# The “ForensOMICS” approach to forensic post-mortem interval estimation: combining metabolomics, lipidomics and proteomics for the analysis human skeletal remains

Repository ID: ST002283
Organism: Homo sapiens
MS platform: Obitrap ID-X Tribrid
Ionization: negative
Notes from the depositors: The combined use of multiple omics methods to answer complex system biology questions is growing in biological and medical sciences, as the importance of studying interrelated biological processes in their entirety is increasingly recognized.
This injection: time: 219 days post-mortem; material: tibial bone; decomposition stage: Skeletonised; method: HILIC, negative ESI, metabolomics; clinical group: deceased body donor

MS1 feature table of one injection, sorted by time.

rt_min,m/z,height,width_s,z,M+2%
10.43,728.626,3.2e4,6,-,-
10.44,724.643,1.5e5,5,1,-
10.44,877.551,1.2e5,69,-,-
10.44,714.616,1.1e5,5,1,-
10.44,668.610,8.4e4,5,-,-
10.44,731.596,7.0e4,5,1,-
10.44,774.661,6.1e4,5,-,-
10.44,807.723,3.8e4,2,-,-
10.44,795.681,3.4e4,5,-,-
10.44,559.305,3.2e4,21,-,-
10.44,670.607,3.0e4,3,-,-
10.45,809.614,1.5e5,6,1,-
10.45,730.551,5.8e4,5,1,-
10.45,734.647,4.7e4,5,-,-
10.46,728.553,5.2e4,5,1,-
10.46,752.591,3.6e4,5,1,-
10.46,525.487,3.3e4,5,-,-
10.46,709.611,2.8e4,11,-,-
10.47,733.644,8.6e4,5,-,-
10.47,479.481,7.4e4,5,1,-
10.47,760.612,5.9e4,6,1,-
10.47,788.639,5.7e4,8,1,-
10.47,707.606,3.2e4,3,-,-
10.48,859.720,8.0e4,5,1,-
10.49,578.524,3.0e4,4,-,-
10.51,672.604,9.5e4,5,1,38
10.51,551.505,6.2e4,7,1,-
10.51,1161.819,6.0e4,5,1,35
10.52,884.742,9.4e4,5,1,28
10.53,583.471,5.2e4,5,1,-
10.54,810.715,5.9e4,10,1,-
10.54,800.690,5.0e4,9,1,-
10.56,946.613,2.9e4,5,1,-
10.57,595.532,8.8e4,5,1,36
10.57,673.648,5.8e4,10,1,-
10.58,722.664,7.8e4,5,1,-
10.59,822.716,4.6e4,5,1,-
10.59,622.550,4.4e4,4,-,-
10.59,812.687,3.2e4,5,-,-
10.59,1104.875,3.0e4,6,-,-
10.60,766.690,4.2e4,5,1,-
10.61,830.698,8.4e4,5,1,31
10.61,633.591,2.8e4,4,-,-
10.62,840.726,1.0e5,5,1,20
10.62,824.542,4.8e4,42,-,-
10.62,648.635,3.4e4,5,-,-
10.62,884.600,3.1e4,65,-,-
10.63,859.663,5.7e4,5,1,-
10.63,647.632,5.0e4,14,-,-
10.64,713.638,1.0e5,5,1,-
10.64,972.659,8.6e4,71,-,-
10.64,963.633,3.5e4,15,1,-
10.65,802.584,8.8e4,70,1,-
10.65,823.539,8.8e4,60,-,-
10.65,935.734,6.7e4,7,-,-
10.65,810.625,5.8e4,5,1,-
10.65,764.637,5.1e4,5,-,-
10.65,765.640,4.0e4,4,-,-
10.65,496.831,3.1e4,11,-,-
10.65,849.631,2.9e4,25,-,-
10.66,866.741,8.1e4,5,1,-
10.66,1002.821,4.4e4,5,1,-
10.66,757.662,4.4e4,6,1,-
10.66,794.617,3.7e4,6,-,-
10.68,898.757,1.0e5,5,1,-
10.68,934.733,8.7e4,5,-,-
10.68,770.684,7.4e4,5,1,-
10.68,856.713,7.2e4,5,1,50
10.68,936.734,4.9e4,5,-,-
10.68,777.589,4.5e4,46,-,-
10.69,766.576,1.3e5,75,1,-
10.69,920.597,8.0e4,104,-,-
10.69,738.659,7.5e4,5,1,-
10.69,760.656,5.5e4,5,1,40
10.69,728.630,5.5e4,5,1,-
10.69,759.613,4.8e4,20,-,-
10.69,799.503,3.1e4,28,-,-
10.70,912.602,1.5e5,81,-,-
10.70,866.589,1.1e5,102,-,-
10.70,824.732,8.0e4,9,1,-
10.70,846.704,6.8e4,5,1,-
10.70,814.704,4.4e4,10,1,43
10.70,756.649,3.9e4,4,-,-
10.70,755.737,3.2e4,5,-,-
10.70,958.644,2.9e4,32,-,-
10.71,845.699,6.9e4,4,-,-
10.71,725.639,6.4e4,5,1,-
10.72,776.635,3.2e4,4,-,-
10.73,1175.835,3.4e4,7,1,-
10.73,557.539,3.3e4,3,-,-
10.75,797.505,7.3e4,58,-,-
10.75,947.649,3.2e4,16,-,-
10.78,1002.651,3.2e4,42,-,-
10.79,810.716,5.5e4,7,1,-
10.79,800.687,4.3e4,9,1,-
10.82,836.731,1.5e5,5,1,-
10.82,826.702,1.4e5,5,-,-
10.82,756.545,1.3e5,74,-,-
10.82,845.633,7.3e4,66,-,-
10.82,710.627,6.0e4,5,1,-
10.82,917.672,3.6e4,41,-,-
10.82,1046.701,3.6e4,67,-,-
10.82,940.628,2.9e4,15,-,-
10.82,934.576,2.9e4,16,-,-
10.83,913.603,9.7e4,84,1,32
10.83,878.553,8.3e4,35,-,-
10.83,833.562,7.9e4,70,-,-
10.83,377.242,3.2e4,3,-,-
10.83,900.631,2.7e4,34,-,-
10.84,717.566,3.7e4,38,-,-
10.84,840.470,2.9e4,11,-,-
10.84,925.701,2.7e4,9,-,-
10.85,849.670,4.7e4,7,1,-
10.85,736.679,3.6e4,5,-,-
10.85,813.510,2.8e4,36,-,-
10.86,791.605,1.3e5,108,-,-
10.86,827.693,1.1e5,7,1,-
10.86,817.660,2.9e4,6,-,-
10.87,822.610,1.3e5,107,-,-
10.87,935.732,5.6e4,6,1,-
10.87,793.607,3.1e4,22,-,-
10.87,834.564,3.1e4,44,-,-
10.88,757.544,5.5e4,61,-,-
10.88,819.741,4.0e4,5,1,-
10.88,721.611,3.6e4,9,1,-
10.89,783.690,1.0e5,6,-,-
10.89,973.662,7.6e4,58,-,-
10.89,1016.836,5.8e4,6,1,-
10.89,962.631,4.4e4,49,-,-
10.89,711.667,3.3e4,7,-,-
10.89,709.361,2.8e4,19,-,-
10.90,754.689,5.0e4,6,1,-
10.90,845.756,4.9e4,3,1,-
10.90,700.635,4.2e4,5,1,-
10.90,951.725,4.0e4,6,1,-
10.90,755.650,3.9e4,9,-,-
10.90,730.642,3.6e4,4,-,-
10.90,727.656,3.4e4,8,-,-
10.90,744.661,3.2e4,5,-,-
10.90,947.649,3.2e4,16,-,-
10.90,778.592,2.9e4,62,-,-
10.91,729.635,3.2e4,8,-,-
10.92,784.699,9.2e4,6,1,-
10.92,713.679,7.5e4,10,1,21
10.92,710.664,6.4e4,6,-,-
10.92,774.671,6.3e4,5,-,-
10.92,775.675,5.0e4,4,1,-
10.94,855.744,2.7e4,5,-,-
10.95,801.658,1.4e5,6,1,19
10.95,944.621,6.5e4,85,-,-
10.95,680.653,4.0e4,5,-,-
10.95,684.573,3.8e4,5,-,-
10.95,899.628,3.4e4,27,-,-
10.95,854.741,2.8e4,10,-,-
10.96,635.632,6.5e4,5,1,-
10.96,957.646,5.0e4,66,-,-
10.96,753.674,3.6e4,2,-,-
10.96,739.656,2.8e4,8,-,-
10.97,712.635,1.0e5,5,1,43
10.99,740.665,2.7e4,9,1,-
10.99,800.592,2.7e4,71,-,-
11.00,824.732,1.3e5,5,1,-
11.00,750.695,4.4e4,9,-,-
11.01,731.595,1.0e5,4,1,-
11.01,814.703,9.1e4,5,1,45
11.01,838.746,4.8e4,10,-,-
11.01,859.809,2.8e4,4,-,-
11.02,832.657,3.2e4,15,-,-
11.05,840.717,3.5e4,5,1,-
11.06,589.565,1.5e5,5,1,-
11.06,579.535,5.7e4,6,1,-
11.06,850.746,4.8e4,6,1,-
11.08,794.721,6.4e4,5,1,-
11.08,798.507,4.6e4,51,-,-
11.08,611.502,4.2e4,6,1,-
11.09,815.673,9.3e4,6,1,-
11.09,782.570,3.5e4,38,-,-
11.09,591.533,3.2e4,5,-,-
11.11,701.679,5.2e4,8,1,-
11.11,507.512,3.3e4,5,-,-
11.12,633.591,5.3e4,5,1,-
11.13,758.676,7.4e4,5,-,-
11.13,993.636,3.4e4,61,-,-
11.13,785.696,2.8e4,7,-,-
11.14,768.705,1.1e5,5,1,-
11.14,724.680,9.7e4,5,1,-
11.14,714.651,4.9e4,5,1,48
11.16,759.680,3.6e4,5,-,-
11.16,760.677,3.4e4,3,-,-
11.17,867.588,5.1e4,72,-,-
11.17,675.663,3.5e4,12,1,-
11.17,798.715,3.1e4,5,-,-
11.18,1022.636,2.8e4,21,-,-
11.20,846.633,2.9e4,18,-,-
11.21,856.560,4.3e4,63,-,-
11.22,533.528,5.1e4,12,1,-
11.27,828.708,5.2e4,5,1,-
11.27,824.618,4.8e4,84,-,-
11.27,857.557,3.6e4,17,-,-
11.28,865.586,1.6e5,105,-,-
11.30,759.612,4.7e4,12,-,-
11.30,933.573,3.8e4,14,-,-
11.30,908.640,3.7e4,22,-,-
11.32,998.685,4.7e4,77,-,-
11.32,923.875,2.8e4,13,1,-
11.34,855.557,6.4e4,69,-,-
11.34,946.611,3.3e4,13,-,-
11.35,799.592,6.8e4,77,-,-
11.36,498.914,4.3e4,34,-,-
11.36,783.682,3.4e4,4,-,-
11.36,772.693,3.1e4,10,-,-
11.36,738.696,2.8e4,11,-,-
11.37,741.710,1.1e5,10,-,-
11.37,846.707,9.8e4,4,1,25
11.37,742.714,8.1e4,10,1,-
11.37,812.731,2.8e4,6,-,-
11.38,782.721,5.3e4,6,1,-
11.38,896.581,3.9e4,25,-,-
11.39,797.740,3.3e4,6,-,-
11.39,377.242,2.7e4,17,-,-
11.41,786.707,3.5e4,5,1,48
11.42,796.737,5.4e4,5,-,-
11.42,1034.675,3.9e4,70,-,-
11.42,999.686,3.1e4,22,-,-
11.43,689.679,1.1e5,7,1,-
11.44,750.695,3.3e4,6,1,-
11.44,359.261,2.8e4,78,-,-
11.45,712.605,2.9e4,4,1,-
11.46,767.726,4.5e4,10,-,-
11.46,901.635,3.0e4,43,-,-
11.50,919.597,1.1e5,106,-,-
11.50,458.861,3.3e4,13,-,-
11.50,825.621,2.7e4,62,-,-
11.51,955.648,1.5e5,119,1,-
11.51,823.616,1.0e5,86,-,-
11.51,834.654,9.6e4,119,1,-
11.51,1045.701,6.7e4,22,-,-
11.51,1044.698,6.2e4,23,-,-
11.51,916.669,4.5e4,59,-,-
11.51,1086.745,4.2e4,14,-,-
11.52,593.549,6.9e4,5,1,-
11.52,897.580,2.7e4,42,-,-
11.54,895.578,5.6e4,54,-,-
11.55,849.745,8.6e4,7,-,-
11.55,935.731,2.8e4,9,1,-
11.58,850.748,6.3e4,6,1,-
11.58,925.701,2.9e4,5,1,-
11.60,755.726,4.6e4,9,1,-
11.61,796.737,8.7e4,6,1,18
11.61,786.708,5.9e4,5,1,38
11.61,617.596,4.2e4,5,-,-
11.61,742.682,3.2e4,5,-,-
11.62,752.711,5.0e4,5,1,-
11.64,729.710,5.8e4,6,1,-
11.64,793.607,3.6e4,11,-,-
11.64,992.637,3.9e4,16,-,-
11.68,377.299,2.8e4,15,-,-
11.69,792.607,7.5e4,86,-,-
11.72,561.559,6.4e4,6,1,-
11.76,729.580,3.1e4,4,1,-
11.80,856.737,2.8e4,6,1,-
11.82,849.628,3.7e4,46,-,-
11.83,833.652,1.5e5,134,-,-
11.83,1035.675,3.1e4,37,-,-
11.84,720.581,3.2e4,5,1,-
11.85,377.242,2.9e4,7,-,-
11.87,811.712,3.3e4,8,1,-
11.87,810.753,3.2e4,8,1,-
11.88,770.745,1.4e5,9,1,-
11.92,795.757,8.1e4,11,1,-
11.93,717.710,5.2e4,8,-,-
11.94,718.714,4.1e4,5,-,-
11.94,839.613,3.3e4,43,-,-
11.95,832.655,4.1e4,6,-,-
11.95,778.727,3.5e4,5,-,-
11.97,915.871,3.1e4,6,-,-
11.98,904.601,5.3e4,62,-,-
12.00,847.667,6.7e4,99,-,-
12.00,849.671,3.1e4,13,-,-
12.02,940.628,3.5e4,34,-,-
12.03,826.586,1.1e5,97,-,-
12.03,827.583,9.2e4,118,-,-
12.07,783.757,7.9e4,9,1,39
12.07,1027.686,3.4e4,93,-,-
12.07,733.581,3.0e4,30,-,-
12.08,828.584,5.9e4,108,-,-
12.09,758.746,4.6e4,10,-,-
12.09,824.768,4.2e4,5,1,-
12.09,814.739,2.7e4,5,1,-
12.10,780.741,5.6e4,6,1,-
12.10,770.712,3.4e4,7,1,-
12.11,918.751,4.6e4,8,1,-
12.11,908.722,3.3e4,8,-,-
12.11,518.300,2.9e4,28,-,-
12.12,757.741,7.6e4,7,-,-
12.12,809.772,4.0e4,11,-,-
12.16,853.605,4.1e4,28,-,-
12.20,937.626,1.5e5,121,-,-
12.20,870.631,1.4e5,126,-,-
12.20,1091.843,4.6e4,41,-,-
12.20,896.652,3.7e4,100,-,-
12.20,989.697,3.5e4,6,-,-
12.20,905.691,2.9e4,13,-,-
12.21,786.629,6.5e4,4,1,-
12.21,852.602,4.1e4,47,-,-
12.21,991.637,3.6e4,39,-,-
12.21,1087.748,3.5e4,20,-,-
12.25,871.630,5.9e4,96,-,-
12.25,947.647,5.6e4,56,-,-
12.25,377.299,2.9e4,28,-,-
12.29,903.599,6.8e4,60,-,-
12.32,589.590,3.5e4,8,1,-
12.35,865.759,4.8e4,8,1,-
12.35,1070.729,3.2e4,92,-,-
12.36,733.705,2.9e4,4,-,-
12.37,759.721,3.5e4,7,-,-
12.38,850.809,2.8e4,15,-,-
12.39,839.744,4.1e4,8,1,-
12.39,825.795,3.4e4,9,-,-
12.39,760.724,3.4e4,4,1,-
12.41,849.804,3.5e4,12,-,-
12.41,377.242,2.8e4,12,-,-
12.45,745.742,6.3e4,7,1,-
12.49,1122.877,2.9e4,9,-,-
12.50,997.683,5.9e4,20,-,-
12.50,848.669,5.5e4,25,-,-
12.50,946.648,1.0e5,81,-,-
12.54,812.791,7.2e4,7,1,-
12.54,849.670,2.9e4,35,-,-
12.56,938.628,1.1e5,139,-,-
12.56,831.653,5.4e4,18,-,-
12.56,808.772,3.2e4,7,-,-
12.56,972.659,2.7e4,10,-,-
12.57,811.788,1.0e5,8,-,-
12.59,837.803,5.6e4,9,1,-
12.60,939.627,6.6e4,117,-,-
12.62,785.772,6.8e4,8,1,-
12.64,1026.688,3.5e4,15,-,-
12.65,895.652,6.3e4,96,-,-
12.70,982.675,3.1e4,18,-,-
12.72,917.674,3.8e4,23,-,-
12.72,906.693,2.7e4,49,-,-
12.73,377.299,3.2e4,33,-,-
12.77,894.649,9.0e4,82,-,-
12.77,937.699,4.2e4,13,-,-
12.77,832.655,3.4e4,26,-,-
12.78,988.695,5.9e4,23,-,-
12.78,1028.685,2.8e4,57,1,-
12.78,969.643,2.7e4,14,-,-
12.80,893.790,5.7e4,8,1,-
12.80,1006.797,3.1e4,67,-,-
12.82,999.834,3.7e4,4,1,-
12.82,919.807,3.4e4,8,1,-
12.85,787.752,3.4e4,6,-,-
12.85,903.850,2.9e4,10,1,-
12.86,877.834,1.1e5,12,1,24
12.86,761.736,3.7e4,6,1,-
12.86,867.775,4.0e4,7,1,-
12.91,1005.794,4.2e4,82,-,-
12.94,773.772,4.9e4,6,1,-
13.01,980.674,9.4e4,110,-,-
13.01,501.145,2.8e4,59,-,-
13.03,865.834,7.2e4,10,-,-
13.03,891.849,3.3e4,10,1,-
13.04,839.819,8.5e4,8,1,26
13.05,945.787,3.7e4,6,1,-
13.06,866.838,5.0e4,10,-,-
13.09,1079.838,3.2e4,24,-,-
13.09,874.700,3.0e4,6,-,-
13.10,1069.729,4.2e4,58,-,-
13.10,958.715,2.9e4,53,-,-
13.12,813.803,4.4e4,7,1,-
13.18,1078.837,4.3e4,73,-,-
13.19,936.696,6.1e4,50,-,-
13.23,979.672,1.2e5,126,-,-
13.23,988.695,6.3e4,49,1,-
13.24,923.709,6.4e4,72,-,-
13.24,1015.821,4.5e4,10,1,-
13.25,948.841,5.8e4,9,1,-
13.25,937.809,3.7e4,7,1,41
13.25,377.242,3.4e4,10,-,-
13.26,915.826,3.4e4,7,1,-
13.28,889.811,2.8e4,9,1,-
13.28,938.699,2.8e4,48,-,-
13.29,947.837,8.6e4,10,-,-
13.29,921.821,7.6e4,8,1,32
13.30,931.881,3.8e4,10,1,51
13.30,973.852,3.3e4,8,1,-
13.32,999.834,5.2e4,5,-,-
13.35,1000.837,3.4e4,6,-,-
13.35,1065.996,2.8e4,4,1,-
13.36,851.782,4.0e4,6,1,-
13.37,607.324,2.7e4,31,-,-
13.41,912.678,8.7e4,55,-,-
13.41,792.675,3.0e4,6,1,-
13.45,801.803,4.5e4,6,1,-
13.46,981.674,6.0e4,83,-,-
13.49,919.881,6.5e4,10,1,26
13.52,867.850,1.4e5,8,1,28
13.54,851.782,4.9e4,7,1,39
